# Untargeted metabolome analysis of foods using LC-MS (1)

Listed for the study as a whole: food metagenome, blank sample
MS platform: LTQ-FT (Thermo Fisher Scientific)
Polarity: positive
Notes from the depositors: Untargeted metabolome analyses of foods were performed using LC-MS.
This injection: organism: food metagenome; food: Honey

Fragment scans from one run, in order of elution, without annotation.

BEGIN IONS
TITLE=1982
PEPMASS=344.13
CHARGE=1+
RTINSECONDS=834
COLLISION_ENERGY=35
326.138 100
END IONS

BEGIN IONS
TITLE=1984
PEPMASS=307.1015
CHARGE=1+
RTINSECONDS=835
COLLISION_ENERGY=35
144.881 12
162.945 16
199.006 17
229.151 18
242.925 24
253.007 11
261.057 26
271.029 36
279.126 11
289.014 100
END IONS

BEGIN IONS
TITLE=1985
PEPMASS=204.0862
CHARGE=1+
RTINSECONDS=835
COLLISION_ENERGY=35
95.931 15
113.989 49
125.962 50
138.009 26
143.942 57
144.940 12
156.001 29
161.965 7
168.013 100
185.982 54
END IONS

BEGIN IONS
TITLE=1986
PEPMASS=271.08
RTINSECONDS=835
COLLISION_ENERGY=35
126.959 38
163.045 15
193.104 29
211.067 26
216.998 14
225.132 20
235.034 33
241.048 31
243.115 17
253.103 100
END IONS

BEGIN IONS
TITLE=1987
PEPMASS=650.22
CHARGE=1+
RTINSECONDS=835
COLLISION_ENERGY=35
326.045 26
328.384 10
459.353 13
470.312 15
486.809 28
487.923 66
586.659 17
632.260 100
END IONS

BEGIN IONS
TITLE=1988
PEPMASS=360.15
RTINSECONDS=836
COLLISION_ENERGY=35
179.983 10
197.892 11
250.197 5
252.065 5
268.230 11
324.309 23
325.054 68
332.325 75
341.194 7
342.170 100
END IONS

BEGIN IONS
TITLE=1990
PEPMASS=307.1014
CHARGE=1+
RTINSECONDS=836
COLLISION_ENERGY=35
144.921 13
163.042 13
199.106 15
229.059 12
243.099 23
252.997 13
261.097 18
271.055 36
278.989 14
289.041 100
END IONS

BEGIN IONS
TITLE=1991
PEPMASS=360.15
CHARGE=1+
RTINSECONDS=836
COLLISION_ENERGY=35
162.808 4
180.098 11
197.968 5
285.276 4
288.811 9
306.674 3
314.362 7
324.849 100
332.312 25
342.188 63
END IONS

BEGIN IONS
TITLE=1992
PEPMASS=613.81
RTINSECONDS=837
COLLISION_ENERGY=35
397.091 17
422.678 14
433.183 40
442.337 37
451.058 30
485.178 20
586.246 17
595.326 65
596.378 100
605.370 17
END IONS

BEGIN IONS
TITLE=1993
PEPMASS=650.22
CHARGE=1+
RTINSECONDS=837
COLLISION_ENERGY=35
289.188 59
325.170 100
417.351 58
487.318 16
488.090 35
595.838 16
608.641 44
613.247 27
614.059 31
632.537 53
END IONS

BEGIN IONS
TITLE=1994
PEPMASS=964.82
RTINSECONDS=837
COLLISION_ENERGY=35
322.016 100
516.421 46
704.280 24
END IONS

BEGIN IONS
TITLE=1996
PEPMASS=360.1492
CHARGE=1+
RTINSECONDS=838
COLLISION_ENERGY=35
162.890 3
179.930 7
198.078 4
258.903 2
288.922 5
306.705 3
324.859 100
332.342 7
342.139 25
343.015 6
END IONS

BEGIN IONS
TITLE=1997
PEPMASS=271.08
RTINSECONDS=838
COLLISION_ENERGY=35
126.955 37
193.115 23
205.082 20
211.072 19
223.070 22
225.085 23
235.108 35
241.104 32
243.142 24
253.119 100
END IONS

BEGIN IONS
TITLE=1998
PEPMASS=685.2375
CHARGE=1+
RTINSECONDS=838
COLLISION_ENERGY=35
330.116 8
456.035 7
504.773 15
595.102 7
630.478 10
631.633 11
649.471 13
657.775 8
667.368 100
676.897 16
END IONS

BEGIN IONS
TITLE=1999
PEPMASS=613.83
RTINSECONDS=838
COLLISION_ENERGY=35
271.092 10
368.871 9
443.118 27
523.265 12
526.240 11
560.415 9
569.159 15
573.001 11
577.221 36
595.324 100
END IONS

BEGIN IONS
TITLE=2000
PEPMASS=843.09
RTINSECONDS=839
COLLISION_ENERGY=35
456.931 50
458.173 100
799.276 39
END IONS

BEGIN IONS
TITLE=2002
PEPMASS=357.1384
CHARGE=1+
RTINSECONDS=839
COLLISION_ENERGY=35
162.977 9
213.008 8
290.814 13
293.234 8
303.204 9
310.853 15
315.291 9
321.134 21
324.864 23
339.235 100
END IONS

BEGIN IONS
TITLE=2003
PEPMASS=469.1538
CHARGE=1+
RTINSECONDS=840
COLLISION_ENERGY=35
288.762 10
307.258 10
325.134 20
331.337 10
361.206 7
379.245 18
403.262 10
441.980 9
451.307 100
460.368 19
END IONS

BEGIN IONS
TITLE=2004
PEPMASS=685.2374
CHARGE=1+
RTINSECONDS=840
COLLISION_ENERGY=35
408.069 10
505.403 14
541.287 10
594.894 18
601.339 13
615.976 10
648.457 13
660.997 9
667.154 100
668.034 9
END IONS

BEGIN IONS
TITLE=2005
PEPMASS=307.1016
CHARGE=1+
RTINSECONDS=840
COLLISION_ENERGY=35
183.890 18
208.143 26
214.151 43
232.005 17
242.024 18
243.997 25
260.141 100
262.150 64
290.013 55
299.751 23
END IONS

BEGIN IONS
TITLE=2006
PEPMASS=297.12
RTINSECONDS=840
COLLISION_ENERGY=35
207.193 51
219.019 28
232.964 18
237.197 14
243.133 74
251.172 14
261.209 20
269.207 43
278.956 100
280.107 42
END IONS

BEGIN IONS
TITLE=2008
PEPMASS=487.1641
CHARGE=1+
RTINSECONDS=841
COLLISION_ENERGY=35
162.861 3
258.852 5
270.999 7
288.178 4
289.003 20
306.949 6
324.938 100
450.525 6
451.139 19
468.764 4
END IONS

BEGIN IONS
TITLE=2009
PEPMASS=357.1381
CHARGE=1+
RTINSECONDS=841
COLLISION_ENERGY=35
195.059 9
267.010 9
268.334 8
283.069 15
291.106 7
296.189 7
311.096 33
315.156 7
321.074 15
339.147 100
END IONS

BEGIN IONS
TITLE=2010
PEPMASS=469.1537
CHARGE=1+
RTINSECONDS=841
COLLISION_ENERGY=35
229.029 13
271.204 13
288.997 25
307.183 32
325.197 27
379.259 24
433.335 15
441.901 13
451.050 100
460.264 16
END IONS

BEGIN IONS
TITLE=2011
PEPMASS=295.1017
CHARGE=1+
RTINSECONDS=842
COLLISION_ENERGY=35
188.933 8
216.969 36
223.175 10
234.890 31
251.253 20
257.842 8
259.101 64
265.007 14
266.898 15
277.114 100
END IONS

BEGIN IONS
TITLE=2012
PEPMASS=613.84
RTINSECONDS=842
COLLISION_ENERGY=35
414.966 25
433.039 21
442.005 21
443.212 25
450.954 34
484.204 22
523.685 22
532.754 20
595.148 100
596.236 81
END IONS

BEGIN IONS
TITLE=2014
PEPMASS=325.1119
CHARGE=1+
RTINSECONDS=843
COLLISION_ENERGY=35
126.915 6
144.848 8
162.807 14
216.952 6
240.899 6
253.011 6
258.930 16
270.987 23
288.845 100
307.059 19
END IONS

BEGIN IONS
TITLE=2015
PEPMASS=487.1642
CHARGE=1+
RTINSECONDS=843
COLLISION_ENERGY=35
162.851 3
253.259 3
271.034 7
288.931 20
306.839 5
324.925 100
397.351 3
423.222 3
451.071 14
468.466 3
END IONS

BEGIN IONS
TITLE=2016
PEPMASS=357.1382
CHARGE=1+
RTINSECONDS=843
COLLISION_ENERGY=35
207.996 4
274.853 8
293.235 8
303.266 5
309.222 4
310.958 14
313.375 7
321.254 12
324.821 4
339.209 100
END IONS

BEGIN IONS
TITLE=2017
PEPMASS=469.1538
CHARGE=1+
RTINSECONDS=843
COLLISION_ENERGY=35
270.809 24
289.168 39
306.933 28
324.925 52
380.090 23
403.112 23
450.254 63
451.196 100
451.809 43
460.062 29
END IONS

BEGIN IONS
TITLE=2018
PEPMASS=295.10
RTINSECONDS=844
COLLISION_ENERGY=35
204.874 20
234.957 36
241.077 26
246.921 24
249.118 12
253.014 21
258.902 60
265.215 15
275.995 100
277.172 96
END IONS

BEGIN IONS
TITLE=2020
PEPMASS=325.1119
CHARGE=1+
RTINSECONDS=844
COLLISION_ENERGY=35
126.897 6
144.925 9
162.821 16
229.073 5
240.903 6
252.956 6
258.840 14
270.948 25
288.851 100
306.975 19
END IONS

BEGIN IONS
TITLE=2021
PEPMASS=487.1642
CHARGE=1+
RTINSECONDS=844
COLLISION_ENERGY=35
162.829 3
258.942 5
271.021 8
288.802 23
307.095 5
325.066 100
433.159 3
451.023 21
468.211 2
469.124 7
END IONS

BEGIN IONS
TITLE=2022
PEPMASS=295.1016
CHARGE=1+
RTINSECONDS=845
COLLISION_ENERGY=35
127.027 23
162.908 30
179.172 19
209.195 16
211.206 24
216.966 58
234.955 71
249.126 59
258.959 47
276.998 100
END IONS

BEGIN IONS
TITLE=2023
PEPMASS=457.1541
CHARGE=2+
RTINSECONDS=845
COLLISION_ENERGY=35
131.975 10
217.024 13
226.061 9
277.892 13
295.159 14
306.408 10
413.431 13
438.135 100
439.336 32
447.684 16
END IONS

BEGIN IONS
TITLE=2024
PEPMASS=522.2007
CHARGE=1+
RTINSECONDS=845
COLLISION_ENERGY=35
258.118 16
262.327 14
324.893 18
330.347 8
396.382 13
426.310 21
432.160 18
438.410 30
462.059 14
504.298 100
END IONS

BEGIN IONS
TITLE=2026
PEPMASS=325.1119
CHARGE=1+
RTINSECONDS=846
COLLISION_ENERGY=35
126.923 6
144.847 8
162.798 14
216.830 6
229.079 4
252.953 8
258.901 15
270.985 24
288.859 100
307.062 19
END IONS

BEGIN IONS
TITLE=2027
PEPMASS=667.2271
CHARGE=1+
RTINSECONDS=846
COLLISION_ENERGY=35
325.023 33
444.244 22
468.852 18
501.473 24
605.261 22
614.335 15
632.468 20
639.967 53
648.695 100
649.451 88
END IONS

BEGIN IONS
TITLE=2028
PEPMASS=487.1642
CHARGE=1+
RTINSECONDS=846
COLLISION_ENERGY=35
182.150 15
309.093 17
324.952 15
325.795 25
327.215 36
453.263 27
460.984 18
468.205 22
470.135 42
471.255 100
END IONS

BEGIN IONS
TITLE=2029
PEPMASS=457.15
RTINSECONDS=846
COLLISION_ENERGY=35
276.247 10
278.062 8
324.934 13
342.171 13
391.239 9
392.207 11
420.291 11
421.135 23
438.264 100
439.344 84
END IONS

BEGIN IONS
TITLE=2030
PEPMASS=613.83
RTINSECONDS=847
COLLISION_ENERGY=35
355.218 39
362.349 21
432.734 18
443.373 17
460.313 15
484.264 17
559.520 15
577.195 53
595.247 100
596.331 51
END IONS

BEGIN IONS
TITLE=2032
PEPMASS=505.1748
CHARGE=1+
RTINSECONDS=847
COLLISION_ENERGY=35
200.988 21
217.277 10
325.078 47
326.122 19
342.167 15
414.405 10
453.819 17
469.390 20
486.685 100
487.349 90
END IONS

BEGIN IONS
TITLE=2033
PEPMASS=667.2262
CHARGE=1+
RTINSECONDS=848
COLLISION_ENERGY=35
311.291 17
325.143 55
469.405 37
472.459 32
486.078 39
534.211 20
613.348 40
639.979 57
649.286 100
650.148 17
END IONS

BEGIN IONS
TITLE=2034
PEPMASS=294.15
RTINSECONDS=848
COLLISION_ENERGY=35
188.015 2
204.201 3
227.788 3
233.992 3
258.163 9
265.144 4
266.094 5
276.151 100
284.989 2
END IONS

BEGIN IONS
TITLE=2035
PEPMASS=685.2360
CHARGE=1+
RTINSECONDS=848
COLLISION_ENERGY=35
436.280 16
576.673 26
587.117 63
601.278 39
630.495 39
649.309 67
658.280 48
666.124 22
667.171 100
668.155 25
END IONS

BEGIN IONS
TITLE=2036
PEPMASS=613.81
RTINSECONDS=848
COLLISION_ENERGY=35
289.224 17
443.315 100
450.827 47
518.106 19
529.294 16
532.271 32
559.394 44
578.381 22
595.371 79
596.297 79
END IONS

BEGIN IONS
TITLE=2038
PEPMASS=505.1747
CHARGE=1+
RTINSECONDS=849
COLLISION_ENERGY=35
228.963 9
271.018 9
288.944 14
325.046 57
326.030 26
343.342 16
416.175 8
469.303 23
486.695 100
487.436 96
END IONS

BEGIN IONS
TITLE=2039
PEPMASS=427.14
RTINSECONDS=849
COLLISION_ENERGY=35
198.776 14
229.056 31
246.989 22
264.984 100
288.891 16
325.026 39
360.777 9
372.987 25
390.859 23
409.111 17
END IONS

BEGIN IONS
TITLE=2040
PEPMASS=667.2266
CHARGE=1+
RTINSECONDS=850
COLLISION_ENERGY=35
307.271 30
324.909 21
342.974 29
426.264 20
496.124 22
497.200 36
605.241 45
631.429 44
649.097 100
649.756 33
END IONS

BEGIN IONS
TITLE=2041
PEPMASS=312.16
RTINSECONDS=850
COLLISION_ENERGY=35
167.970 14
194.213 20
256.091 26
257.236 12
271.246 29
276.057 11
280.096 22
282.229 12
285.207 18
294.143 100
END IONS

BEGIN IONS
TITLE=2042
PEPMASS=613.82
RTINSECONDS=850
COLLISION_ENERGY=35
442.227 17
443.232 100
451.074 28
452.401 16
532.413 40
560.038 31
572.462 16
578.513 49
595.444 65
596.342 40
END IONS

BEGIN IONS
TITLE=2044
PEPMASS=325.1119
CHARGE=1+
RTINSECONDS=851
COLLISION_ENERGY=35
162.889 10
163.989 10
217.748 5
259.098 5
259.907 13
269.174 10
271.995 29
289.277 22
289.939 100
308.253 21
END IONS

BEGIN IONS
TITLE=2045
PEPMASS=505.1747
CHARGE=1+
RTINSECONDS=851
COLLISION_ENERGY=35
288.927 13
324.743 85
326.133 15
342.796 13
361.330 22
363.979 18
441.106 16
469.263 22
486.411 100
487.252 84
END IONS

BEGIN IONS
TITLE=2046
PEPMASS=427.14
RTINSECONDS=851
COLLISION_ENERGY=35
211.042 16
229.132 21
246.968 15
264.955 100
288.818 11
325.014 52
337.001 12
391.152 13
408.339 17
409.173 32
END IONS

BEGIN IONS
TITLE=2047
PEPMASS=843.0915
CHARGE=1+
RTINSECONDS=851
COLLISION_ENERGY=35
345.531 35
662.334 44
681.352 81
824.724 100
END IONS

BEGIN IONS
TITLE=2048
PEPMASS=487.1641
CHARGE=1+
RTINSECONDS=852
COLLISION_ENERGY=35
181.979 12
253.125 16
288.787 11
324.971 49
325.904 66
326.989 100
345.387 11
399.103 20
453.149 22
471.272 44
END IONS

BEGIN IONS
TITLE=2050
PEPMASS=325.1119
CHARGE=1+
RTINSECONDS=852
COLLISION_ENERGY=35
163.918 7
230.021 5
241.902 4
254.161 5
268.289 7
269.248 20
272.016 21
289.191 16
289.919 100
308.203 35
END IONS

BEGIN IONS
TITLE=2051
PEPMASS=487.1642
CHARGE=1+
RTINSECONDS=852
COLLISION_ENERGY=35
164.958 10
182.023 11
289.924 11
308.165 15
325.058 62
326.043 100
434.264 10
452.110 16
469.178 13
470.276 13
END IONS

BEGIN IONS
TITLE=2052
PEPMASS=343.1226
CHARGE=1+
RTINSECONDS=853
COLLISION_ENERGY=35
181.116 19
233.060 26
236.886 18
264.847 27
283.102 20
289.179 25
307.145 27
324.249 81
325.365 100
328.189 27
END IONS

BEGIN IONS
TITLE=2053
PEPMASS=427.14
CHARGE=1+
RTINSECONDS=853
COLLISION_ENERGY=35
198.970 15
264.863 100
306.858 21
325.011 30
339.297 16
366.782 17
373.121 28
391.149 37
408.371 35
409.206 87
END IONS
